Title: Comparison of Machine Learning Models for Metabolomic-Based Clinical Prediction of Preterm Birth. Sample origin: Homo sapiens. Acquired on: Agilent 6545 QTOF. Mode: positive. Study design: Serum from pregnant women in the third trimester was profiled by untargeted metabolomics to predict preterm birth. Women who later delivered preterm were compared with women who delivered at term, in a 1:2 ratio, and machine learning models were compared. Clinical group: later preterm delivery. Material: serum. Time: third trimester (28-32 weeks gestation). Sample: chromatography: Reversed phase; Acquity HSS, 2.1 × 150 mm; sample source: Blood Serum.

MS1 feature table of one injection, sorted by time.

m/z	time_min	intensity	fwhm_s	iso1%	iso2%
207.099	4.48	1.2e3	9	-	-
583.824	4.48	4.4e2	11	-	-
483.286	4.48	4.0e2	8	-	-
475.792	4.49	4.3e2	9	-	-
240.180	4.50	1.8e3	3	-	-
241.104	4.50	1.6e3	6	-	-
407.223	4.50	1.2e3	4	-	-
223.154	4.50	1.1e3	3	-	-
174.128	4.50	2.2e3	8	-	-
179.067	4.50	5.8e2	7	-	-
562.313	4.50	5.4e2	15	-	-
344.193	4.50	5.2e2	4	-	-
185.128	4.51	6.0e2	3	-	-
363.197	4.51	4.0e2	3	-	-
194.115	4.51	1.1e3	4	-	-
289.153	4.51	4.2e2	3	-	-
175.074	4.52	1.1e3	3	-	-
553.307	4.52	9.8e2	13	-	-
334.191	4.52	8.4e2	6	-	-
120.081	4.52	8.0e2	5	-	-
561.811	4.52	8.3e2	14	32	-
530.824	4.52	6.0e2	12	-	-
511.287	4.53	7.2e2	19	-	-
197.115	4.53	6.4e2	4	-	-
541.815	4.53	5.2e2	12	-	-
552.806	4.54	1.3e3	11	34	-
639.358	4.54	6.8e2	14	55	-
129.090	4.54	5.5e2	8	-	-
289.159	4.54	4.3e2	3	-	-
608.340	4.55	1.6e3	16	38	-
874.502	4.55	1.3e3	19	52	-
617.345	4.55	1.1e3	13	65	-
123.044	4.55	5.0e2	3	-	-
542.315	4.55	4.4e2	7	-	-
731.407	4.55	4.3e2	15	-	-
504.279	4.55	4.3e2	13	-	-
260.154	4.56	1.0e3	10	-	-
892.511	4.56	5.1e2	23	59	-
166.086	4.56	4.4e2	4	-	-
248.125	4.57	1.0e3	3	-	-
269.098	4.57	8.0e2	4	-	-
170.118	4.57	6.5e2	4	-	-
313.664	4.57	6.4e2	5	-	-
386.203	4.57	2.1e3	4	19	-
294.690	4.57	8.2e2	5	39	-
213.073	4.57	8.0e2	5	-	-
559.813	4.57	4.7e2	18	-	-
623.354	4.57	4.5e2	20	-	-
566.329	4.58	2.0e3	12	37	-
985.569	4.58	9.6e2	15	-	-
180.101	4.58	5.9e2	5	-	-
91.504	4.58	5.5e2	14	-	-
224.127	4.58	5.5e2	5	-	-
218.174	4.58	2.2e3	3	-	-
588.373	4.58	1.4e3	4	32	-
608.842	4.58	1.0e3	12	-	-
253.141	4.58	6.8e2	6	-	-
358.209	4.59	1.3e3	4	-	-
616.342	4.59	4.8e2	26	-	-
257.135	4.59	2.3e3	3	-	-
196.096	4.59	7.5e2	4	-	-
347.166	4.60	1.2e3	7	-	-
586.357	4.60	6.1e2	13	-	-
476.267	4.60	4.9e2	14	-	-
525.287	4.61	2.3e3	3	25	-
959.554	4.61	5.8e2	26	55	-
402.235	4.61	1.4e3	4	24	-
986.570	4.61	5.5e2	22	-	-
273.130	4.62	9.4e2	8	-	-
199.131	4.62	7.1e2	4	-	-
481.276	4.62	6.0e2	4	-	-
532.302	4.62	5.5e2	12	-	-
227.088	4.62	4.1e2	10	-	-
150.089	4.62	7.3e2	4	-	-
265.104	4.62	6.2e2	18	-	-
586.859	4.62	4.0e2	11	-	-
209.078	4.63	1.8e3	6	-	-
117.549	4.63	1.3e3	3	-	-
331.209	4.63	9.6e2	3	-	-
128.107	4.63	8.8e2	3	-	-
173.096	4.63	6.5e2	6	-	-
239.088	4.63	1.8e3	3	-	-
124.036	4.63	1.4e3	4	-	-
211.143	4.63	7.1e2	3	-	-
119.086	4.63	6.0e2	7	-	-
239.070	4.63	5.5e2	4	-	-
695.394	4.63	4.5e2	17	-	-
221.078	4.64	2.6e3	4	16	-
144.549	4.64	2.5e3	6	-	-
311.079	4.64	1.4e3	6	-	-
664.376	4.64	1.2e3	13	45	-
145.101	4.64	8.6e2	4	-	-
149.096	4.64	5.6e2	7	-	-
931.538	4.64	4.7e2	17	-	-
673.882	4.64	4.2e2	8	-	-
225.073	4.64	2.0e3	4	-	-
153.554	4.64	7.5e2	4	-	-
451.249	4.64	5.9e2	4	-	-
104.044	4.64	5.1e2	4	-	-
98.975	4.64	4.5e2	4	-	-
